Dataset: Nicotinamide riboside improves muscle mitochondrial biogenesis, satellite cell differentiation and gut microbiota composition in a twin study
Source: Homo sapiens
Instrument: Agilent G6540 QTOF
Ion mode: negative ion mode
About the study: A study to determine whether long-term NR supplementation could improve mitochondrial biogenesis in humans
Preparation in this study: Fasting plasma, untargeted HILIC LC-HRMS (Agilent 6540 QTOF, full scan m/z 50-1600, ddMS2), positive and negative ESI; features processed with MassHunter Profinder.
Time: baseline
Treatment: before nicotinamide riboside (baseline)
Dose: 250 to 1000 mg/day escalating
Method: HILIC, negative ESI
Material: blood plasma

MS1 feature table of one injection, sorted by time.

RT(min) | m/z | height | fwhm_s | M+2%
3.87 | 536.997 | 2.1e3 | 74 | -
3.87 | 404.994 | 1.9e3 | 20 | -
3.87 | 520.994 | 1.9e3 | 37 | -
3.87 | 380.993 | 1.7e3 | 42 | -
3.87 | 544.990 | 1.7e3 | 9 | -
3.87 | 366.992 | 1.5e3 | 13 | -
3.88 | 464.996 | 1.8e3 | 49 | -
3.88 | 352.994 | 1.7e3 | 9 | -
3.88 | 320.994 | 1.5e3 | 4 | -
3.88 | 481.000 | 1.5e3 | 4 | -
3.88 | 119.036 | 1.5e3 | 72 | -
3.88 | 330.989 | 1.3e3 | 3 | -
3.89 | 262.994 | 2.1e3 | 18 | -
3.89 | 556.994 | 1.8e3 | 46 | -
3.90 | 290.988 | 1.6e3 | 4 | -
3.90 | 291.006 | 1.4e3 | 4 | -
3.90 | 771.002 | 1.4e3 | 31 | -
3.90 | 252.986 | 1.3e3 | 6 | -
3.91 | 492.992 | 1.9e3 | 37 | -
3.91 | 739.000 | 1.7e3 | 21 | -
3.91 | 724.999 | 1.7e3 | 59 | -
3.91 | 236.982 | 1.6e3 | 17 | -
3.91 | 560.989 | 1.5e3 | 7 | -
3.91 | 286.987 | 1.3e3 | 9 | -
3.91 | 801.006 | 1.3e3 | 7 | -
3.91 | 1007.004 | 1.3e3 | 19 | -
3.92 | 777.001 | 1.5e3 | 45 | -
3.92 | 272.994 | 1.4e3 | 7 | -
3.92 | 959.002 | 1.2e3 | 54 | -
3.93 | 410.993 | 1.8e3 | 21 | -
3.93 | 679.000 | 1.8e3 | 38 | -
3.93 | 674.992 | 1.7e3 | 7 | -
3.93 | 680.998 | 1.7e3 | 12 | -
3.93 | 333.000 | 1.6e3 | 3 | -
3.93 | 362.990 | 1.6e3 | 21 | -
3.93 | 907.005 | 1.2e3 | 13 | -
3.94 | 532.998 | 1.7e3 | 6 | -
3.94 | 320.997 | 1.7e3 | 15 | -
3.94 | 642.996 | 1.5e3 | 59 | -
3.94 | 847.000 | 1.3e3 | 24 | -
3.95 | 286.993 | 1.6e3 | 6 | -
3.95 | 414.992 | 1.6e3 | 21 | -
3.95 | 859.003 | 1.5e3 | 63 | -
3.95 | 809.000 | 1.5e3 | 36 | -
3.96 | 552.995 | 2.0e3 | 45 | -
3.96 | 472.997 | 1.9e3 | 5 | -
3.96 | 632.995 | 1.8e3 | 12 | -
3.96 | 118.993 | 1.6e3 | 69 | -
3.96 | 754.997 | 1.5e3 | 42 | -
3.96 | 252.991 | 1.4e3 | 6 | -
3.96 | 238.995 | 1.3e3 | 39 | -
3.96 | 176.998 | 1.3e3 | 65 | -
3.97 | 304.991 | 2.0e3 | 40 | -
3.97 | 714.998 | 1.9e3 | 53 | -
3.97 | 544.994 | 1.8e3 | 6 | -
3.97 | 835.001 | 1.4e3 | 75 | -
3.97 | 328.988 | 1.4e3 | 14 | -
3.97 | 903.003 | 1.4e3 | 45 | -
3.97 | 220.987 | 1.2e3 | 4 | -
3.98 | 370.993 | 1.9e3 | 31 | -
3.98 | 496.994 | 1.6e3 | 42 | -
3.98 | 895.003 | 1.4e3 | 9 | -
3.99 | 636.998 | 2.0e3 | 77 | -
3.99 | 354.990 | 2.0e3 | 43 | -
3.99 | 652.988 | 1.6e3 | 4 | -
3.99 | 782.995 | 1.4e3 | 9 | -
3.99 | 821.001 | 1.4e3 | 35 | -
4.00 | 586.998 | 1.9e3 | 59 | -
4.00 | 592.993 | 1.5e3 | 11 | -
4.00 | 865.003 | 1.5e3 | 60 | -
4.00 | 869.002 | 1.4e3 | 52 | -
4.00 | 885.007 | 1.2e3 | 23 | -
4.00 | 957.003 | 1.1e3 | 27 | -
4.01 | 666.997 | 2.1e3 | 75 | -
4.01 | 540.992 | 2.0e3 | 40 | -
4.01 | 480.993 | 1.9e3 | 40 | -
4.01 | 378.989 | 1.7e3 | 5 | -
4.01 | 692.996 | 1.6e3 | 31 | -
4.01 | 879.002 | 1.3e3 | 41 | -
4.01 | 951.003 | 1.3e3 | 72 | -
4.01 | 913.003 | 1.3e3 | 33 | -
4.01 | 915.004 | 1.2e3 | 53 | -
4.02 | 604.997 | 2.1e3 | 34 | -
4.02 | 698.997 | 1.9e3 | 45 | -
4.02 | 412.989 | 1.9e3 | 10 | -
4.02 | 614.999 | 1.8e3 | 13 | -
4.02 | 658.996 | 1.7e3 | 55 | -
4.02 | 550.992 | 1.6e3 | 4 | -
4.02 | 304.992 | 1.5e3 | 11 | -
4.02 | 180.989 | 1.5e3 | 20 | -
4.02 | 823.002 | 1.5e3 | 44 | -
4.02 | 793.001 | 1.4e3 | 50 | -
4.02 | 286.987 | 1.4e3 | 4 | -
4.02 | 331.001 | 1.4e3 | 6 | -
4.02 | 837.003 | 1.4e3 | 52 | -
4.02 | 923.001 | 1.3e3 | 50 | -
4.02 | 893.004 | 1.2e3 | 37 | -
4.02 | 900.995 | 1.2e3 | 12 | -
4.03 | 690.999 | 1.6e3 | 30 | -
4.03 | 819.002 | 1.4e3 | 75 | -
